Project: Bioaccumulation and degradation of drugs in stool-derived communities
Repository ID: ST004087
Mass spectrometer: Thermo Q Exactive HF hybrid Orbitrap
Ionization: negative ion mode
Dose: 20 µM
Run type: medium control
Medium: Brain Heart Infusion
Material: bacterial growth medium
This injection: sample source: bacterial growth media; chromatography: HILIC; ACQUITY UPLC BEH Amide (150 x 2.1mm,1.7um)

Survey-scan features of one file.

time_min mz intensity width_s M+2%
0.42 237.035 2.5e5 2 -
0.42 319.039 2.5e5 3 -
0.42 206.082 2.3e5 2 -
0.42 323.014 2.1e5 6 -
0.42 301.048 2.1e5 3 -
0.42 289.012 2.0e5 4 -
0.42 253.010 1.8e5 3 -
0.42 271.021 1.8e5 4 -
0.42 235.020 1.7e5 1 -
0.42 200.071 1.5e5 2 -
0.42 335.034 1.3e5 6 -
0.42 321.018 1.3e5 35 -
0.42 285.017 1.3e5 2 -
0.42 351.009 1.3e5 12 -
0.42 144.991 1.3e6 2 -
0.42 164.035 1.1e6 3 -
0.42 149.024 1.1e6 2 -
0.42 277.184 9.2e5 2 -
0.42 459.280 9.2e5 2 -
0.42 181.050 8.8e5 2 -
0.42 223.020 8.6e5 2 -
0.42 176.997 7.9e5 2 -
0.42 209.004 7.6e5 2 -
0.42 241.010 7.1e5 2 -
0.42 191.013 6.9e5 2 -
0.42 172.080 6.9e5 2 -
0.42 276.124 6.5e5 2 -
0.42 159.007 6.2e5 2 -
0.42 214.108 6.1e5 2 -
0.42 299.161 5.7e5 2 -
0.42 173.093 5.4e5 2 -
0.42 128.996 5.2e5 2 -
0.42 305.216 4.3e5 2 -
0.42 92.995 3.9e5 3 -
0.42 205.029 3.7e5 3 -
0.42 109.029 3.5e5 2 -
0.42 179.034 3.2e5 3 -
0.42 251.015 3.1e5 2 -
0.42 341.208 3.0e5 2 -
0.42 219.008 2.7e5 2 -
0.42 236.999 2.5e5 3 -
0.42 315.028 2.4e5 2 -
0.42 283.021 2.3e5 3 -
0.42 207.008 2.2e5 2 -
0.42 269.006 2.2e5 3 -
0.42 253.030 2.2e5 2 -
0.42 333.018 2.1e5 4 -
0.42 349.013 2.1e5 2 -
0.42 239.015 2.0e5 3 -
0.42 171.007 2.0e5 2 -
0.42 299.016 2.0e5 2 -
0.42 141.016 1.9e5 2 -
0.42 175.002 1.8e5 3 -
0.42 483.103 1.8e5 2 -
0.42 221.024 1.8e5 3 -
0.42 281.025 1.7e5 3 -
0.42 269.140 1.6e5 2 -
0.42 265.031 1.6e5 2 -
0.42 345.038 1.5e5 3 -
0.42 268.130 1.5e5 2 -
0.42 248.960 1.5e5 3 -
0.42 257.005 1.4e5 3 -
0.42 317.006 1.4e5 13 -
0.42 224.999 1.4e5 6 -
0.42 333.038 1.3e5 3 -
0.42 303.027 1.3e5 4 -
0.42 381.019 1.3e5 9 -
0.43 229.098 1.5e6 3 -
0.43 235.926 1.1e6 2 -
0.43 153.022 1.1e6 2 -
0.43 226.018 9.9e5 2 -
0.43 249.153 9.1e5 2 -
0.43 291.200 8.7e5 2 -
0.43 174.055 8.6e5 2 -
0.43 186.040 8.1e5 2 -
0.43 172.991 7.8e5 2 -
0.43 217.017 7.6e5 2 -
0.43 215.038 7.5e5 2 -
0.43 224.935 7.4e5 2 -
0.43 428.186 7.4e5 2 -
0.43 191.019 7.0e5 3 -
0.43 135.970 6.9e5 2 -
0.43 249.985 6.7e5 2 -
0.43 153.019 6.1e5 2 -
0.43 201.022 6.0e5 2 -
0.43 190.897 5.5e5 2 -
0.43 266.964 4.4e5 2 -
0.43 336.859 4.3e5 7 -
0.43 299.919 4.1e5 2 -
0.43 354.240 4.0e5 2 -
0.43 230.946 3.8e5 1 -
0.43 239.997 3.6e5 2 -
0.43 230.013 3.5e5 2 -
0.43 212.002 3.2e5 2 -
0.43 188.002 2.9e5 2 -
0.43 204.992 2.9e5 2 -
0.43 329.234 2.7e5 2 -
0.43 179.001 2.6e5 2 -
0.43 188.071 2.6e5 4 -
0.43 311.169 2.6e5 4 -
0.43 309.044 2.5e5 2 -
0.43 293.049 2.3e5 1 -
0.43 325.185 2.3e5 4 -
0.43 331.022 2.2e5 2 -
0.43 267.010 2.1e5 3 -
0.43 146.923 2.1e5 8 -
0.43 282.959 2.0e5 2 -
0.43 173.022 2.0e5 2 -
0.43 363.029 1.9e5 3 -
0.43 247.120 1.8e5 2 -
0.43 319.231 1.6e5 3 -
0.43 263.083 1.5e5 2 -
0.43 142.995 1.4e5 4 -
0.44 183.848 1.0e6 2 -
0.44 213.070 8.0e5 6 -
0.44 185.845 7.0e5 2 -
0.44 175.061 6.2e5 3 -
0.44 165.019 2.9e5 3 -
0.44 167.046 2.1e5 3 -
0.44 189.931 1.8e5 9 -
0.44 80.964 1.7e5 2 -
0.44 165.066 1.6e5 3 -
0.44 363.876 1.4e5 3 -
0.44 181.098 1.4e6 6 -
0.44 128.948 8.8e5 2 -
0.44 173.926 2.2e5 3 -
0.44 119.975 1.7e5 2 -
0.44 139.006 1.7e5 2 -
0.44 191.855 1.4e5 2 -
0.45 187.861 1.2e6 3 -
0.45 130.943 4.2e5 3 -
0.45 256.131 2.5e5 9 -
0.45 255.822 2.4e5 3 -
0.45 257.819 2.1e5 3 -
0.45 248.922 1.9e5 3 -
0.45 386.841 1.3e5 2 -
0.46 94.994 1.2e6 5 -
0.46 189.858 8.0e5 3 -
0.46 242.013 7.3e5 3 -
0.46 164.836 5.8e5 3 -
0.46 180.899 4.3e5 3 -
0.46 166.087 4.2e5 2 -
0.46 146.965 3.9e5 3 -
0.46 129.019 3.7e5 3 -
0.46 151.051 3.0e5 4 -
0.46 170.870 2.6e5 3 -
0.46 128.959 2.1e5 3 -
0.46 207.918 2.0e5 3 -
0.46 136.909 2.0e5 5 -
0.46 214.880 1.6e5 3 -
0.46 129.975 1.5e5 2 -
0.46 359.088 1.4e5 2 -
0.46 182.896 1.4e5 3 -
0.47 116.071 1.2e6 4 -
0.47 198.150 3.8e5 2 -
0.47 421.187 3.6e5 2 -
0.47 140.985 3.0e5 3 -
0.47 115.003 3.0e5 2 -
0.47 167.931 2.9e5 2 -
0.47 240.911 2.8e5 3 -
0.47 204.028 2.5e5 2 -
0.47 199.108 2.3e5 5 -
0.47 96.959 2.1e5 20 -
0.47 377.086 1.8e5 2 -
0.47 217.029 1.7e5 5 -
0.47 261.078 1.7e5 3 -
0.47 102.956 1.6e5 2 -
0.47 276.018 1.6e5 9 -
0.47 119.946 1.4e5 2 -
0.47 172.867 1.4e5 3 -
0.47 231.089 1.4e6 4 -
0.47 214.087 1.3e6 2 -
0.47 116.928 1.1e6 4 -
0.47 184.134 9.4e5 2 -
0.47 222.113 5.7e5 3 -
0.47 215.033 4.6e5 5 -
0.47 152.071 3.2e5 2 -
0.47 198.059 3.2e5 2 -
0.47 256.192 3.1e5 2 -
0.47 225.061 2.6e5 10 -
0.47 210.113 1.6e5 7 -
0.47 318.124 1.5e5 2 -
0.47 165.074 1.5e5 13 -
0.47 117.928 1.3e5 5 -
0.48 208.098 1.3e6 2 -
0.48 172.080 1.1e6 2 -
0.48 173.081 1.0e6 2 -
0.48 276.124 8.1e5 2 -
0.48 189.040 6.5e5 3 -
0.48 194.082 4.4e5 2 -
0.48 214.072 4.1e5 7 -
0.48 170.118 3.7e5 2 -
0.48 216.070 2.5e5 2 -
0.48 154.050 2.4e5 6 -
0.48 194.046 2.2e5 2 -
0.48 274.109 2.1e5 2 -
0.48 284.114 2.0e5 2 -
0.48 291.105 1.8e5 3 -
0.49 116.071 1.5e6 28 -
0.49 159.102 1.4e6 2 -
0.49 138.055 1.2e6 3 -
0.49 313.177 1.1e6 2 -
0.49 228.160 9.4e5 2 -
0.49 226.108 8.6e5 4 -
0.49 260.096 5.8e5 2 -
0.49 112.040 4.8e5 2 -
0.49 262.109 3.8e5 3 -
0.49 158.064 3.5e5 2 -
0.49 325.966 3.5e5 2 -
0.49 285.071 3.0e5 2 -
0.49 171.066 2.6e5 2 -
0.49 256.098 2.6e5 2 -
0.49 258.051 2.6e5 3 -
0.49 249.018 1.6e5 8 -
0.49 352.224 1.4e5 4 -
0.49 246.080 1.4e5 2 -
0.49 268.080 1.1e6 3 -
0.49 214.145 9.2e5 2 -
0.49 341.021 6.0e5 3 -
0.49 115.039 5.1e5 3 -
0.49 300.018 4.0e5 3 -
0.49 182.118 2.9e5 3 -
0.49 380.157 2.7e5 2 -
0.49 500.262 2.6e5 2 -
0.49 206.064 2.5e5 2 -
0.49 169.050 2.0e5 2 -
0.49 137.035 2.0e5 9 -
0.49 168.102 1.9e5 6 -
0.49 327.963 1.9e5 2 -
0.49 157.086 1.8e5 3 -
0.49 325.176 1.7e5 2 -
0.49 369.167 1.7e5 2 -
0.49 201.090 1.4e5 2 -
0.49 251.140 1.3e5 3 -
0.49 301.031 1.3e5 4 -
0.50 401.193 7.6e5 2 -
0.50 283.076 3.9e5 2 -
0.50 387.177 2.7e5 3 -
0.50 125.060 2.2e5 2 -
0.50 346.023 1.8e5 2 -
0.50 353.101 1.6e5 2 -
0.50 237.124 1.6e5 7 -
0.50 266.140 1.4e5 2 -
0.50 295.015 1.4e5 2 -
0.51 239.140 1.1e6 4 -
0.51 190.087 7.6e5 5 -
0.51 401.229 7.5e5 2 -
0.51 262.145 6.7e5 3 -
0.51 268.117 2.5e5 2 -
0.51 242.082 2.4e5 3 -
0.51 248.093 2.4e5 3 -
0.51 435.214 1.9e5 2 -
0.51 347.161 1.7e5 3 -
0.51 332.136 1.6e5 3 -
0.51 145.086 6.0e5 3 -
0.51 153.022 5.5e5 2 -
0.51 212.093 5.4e5 5 -
0.51 314.122 3.2e5 2 -
0.51 138.027 2.9e5 5 -
0.51 239.997 2.5e5 2 -
0.51 269.060 2.4e5 3 -
0.51 236.105 2.1e5 3 -
0.51 179.001 1.8e5 2 -
0.51 331.133 1.7e5 3 -
0.51 341.135 1.5e5 2 -
0.51 333.146 1.5e5 3 -
0.51 114.092 1.5e5 6 -
0.52 172.061 1.2e6 2 -
0.52 162.055 1.0e6 7 -
0.52 197.045 9.1e5 7 -
0.52 285.146 8.6e5 5 -
0.52 343.049 7.1e5 2 -
0.52 244.098 4.4e5 5 -
0.52 387.214 3.3e5 2 -
0.52 248.129 3.3e5 3 -
0.52 194.996 3.2e5 3 -
0.52 231.160 2.8e5 3 -
0.52 138.019 2.7e5 7 -
0.52 269.187 2.5e5 3 -
0.52 232.101 2.3e5 5 -
0.52 272.114 2.0e5 3 -
0.52 181.061 1.9e5 4 -
0.52 201.113 1.7e5 3 -
0.52 250.120 1.5e5 3 -
0.52 139.039 1.4e5 4 -
0.52 246.117 1.4e5 3 -
0.53 153.066 1.4e6 5 -
0.53 128.948 1.1e6 2 -
0.53 225.124 8.2e5 5 -
0.53 255.171 5.7e5 6 -
0.53 163.039 5.4e5 3 -
0.53 157.050 5.4e5 3 -
0.53 259.192 4.5e5 2 -
0.53 139.002 4.3e5 2 -
0.53 299.919 3.2e5 8 -
0.53 435.032 3.1e5 2 -
0.53 130.032 3.0e5 3 -
0.53 370.068 3.0e5 2 -
0.53 119.975 2.2e5 2 -
0.53 256.119 2.2e5 4 -
0.53 127.951 2.1e5 2 -
0.53 79.956 1.7e5 3 -
0.53 311.169 1.3e5 3 -
0.54 187.097 1.4e6 2 -
0.54 68.995 1.2e6 8 -
0.54 354.240 7.9e5 3 -
0.54 224.093 5.1e5 6 -
0.54 230.082 4.7e5 7 -
0.54 93.034 4.7e5 4 -
0.54 199.058 4.5e5 3 -
0.54 152.035 4.5e5 2 -
0.54 230.996 4.2e5 4 -
0.54 178.050 3.4e5 4 -
0.54 269.114 3.3e5 6 -
0.54 273.125 3.0e5 5 -
0.54 297.146 3.0e5 4 -
0.54 143.034 2.9e5 4 -
0.54 253.002 2.9e5 2 -
0.54 267.135 1.9e5 9 -
0.54 213.994 1.9e5 4 -
0.54 396.214 1.7e5 4 -
0.54 157.067 1.6e5 3 -
0.54 179.071 1.6e5 4 -
0.54 199.097 1.6e5 3 -
0.54 223.109 1.4e5 7 -
0.54 129.018 1.4e6 1 -
0.54 238.108 1.4e6 5 -
0.54 271.130 9.2e5 6 -
0.54 110.024 5.1e5 2 -
0.54 283.130 4.3e5 6 -
0.54 177.040 3.7e5 5 -
0.54 512.148 3.2e5 2 -
0.54 253.119 2.5e5 3 -
0.54 254.103 2.3e5 6 -
0.54 182.045 2.0e5 2 -
0.54 271.999 2.0e5 3 -
0.54 466.160 1.6e5 2 -
0.54 327.005 1.6e5 5 -
0.54 202.929 1.6e5 6 -
0.54 388.224 1.5e5 3 -
0.54 322.177 1.5e5 4 -
0.54 99.925 1.4e5 8 -
0.54 203.073 1.4e5 2 -
0.54 99.044 1.3e5 4 -
0.55 124.040 4.2e5 5 -
0.55 355.128 3.7e5 3 -
0.55 358.166 2.9e5 6 -
0.55 329.233 2.8e5 3 -
0.55 340.224 2.4e5 5 -
0.55 190.894 2.2e5 2 -
0.55 123.056 2.0e5 2 -
0.55 299.198 2.0e5 3 -
0.55 203.128 1.9e5 2 -
0.55 292.119 1.9e5 6 -
0.55 302.140 1.8e5 5 -
0.55 139.006 1.7e5 2 -
0.55 242.103 1.6e5 9 -
0.55 355.092 1.4e5 3 -
0.55 230.140 1.3e5 5 -
0.56 126.019 8.0e5 2 -
0.56 228.124 8.0e5 5 -
0.56 309.146 3.3e5 3 -
0.56 188.897 3.3e5 3 -
0.56 339.156 2.3e5 6 -
0.56 274.109 1.9e5 4 -
0.56 143.071 1.9e5 4 -
0.56 396.250 1.7e5 2 -
0.56 266.016 1.6e5 3 -
0.56 290.104 1.4e5 3 -
0.56 319.166 1.4e5 8 -
0.56 95.024 8.6e5 4 -
0.56 285.182 8.0e5 4 -
0.56 242.013 6.2e5 3 -
0.56 182.009 6.1e5 5 -
0.56 330.135 5.3e5 2 -
0.56 166.050 3.5e5 6 -
0.56 71.013 2.9e5 5 -
0.56 188.986 1.6e5 6 -
0.56 272.170 1.5e5 5 -
0.56 252.948 1.5e5 6 -
0.56 245.094 1.3e5 3 -
0.57 153.030 7.4e5 2 -
0.57 250.109 6.1e5 3 -
0.57 275.140 4.5e5 3 -
0.57 421.187 2.3e5 2 -
0.57 309.125 2.2e5 3 -
0.57 437.291 2.2e5 2 -
0.57 315.099 2.0e5 4 -
0.57 278.103 1.9e5 6 -
0.57 109.040 1.8e5 6 -
0.57 272.134 1.3e5 6 -
0.57 407.072 1.3e5 4 -
0.58 167.034 6.9e5 4 -
0.58 173.081 5.9e5 4 -
0.58 174.059 4.1e5 6 -
0.58 249.153 3.3e5 5 -
0.58 321.146 2.0e5 4 -
0.58 249.008 1.5e5 2 -
0.58 258.098 1.3e5 6 -
0.58 206.951 1.3e5 2 -
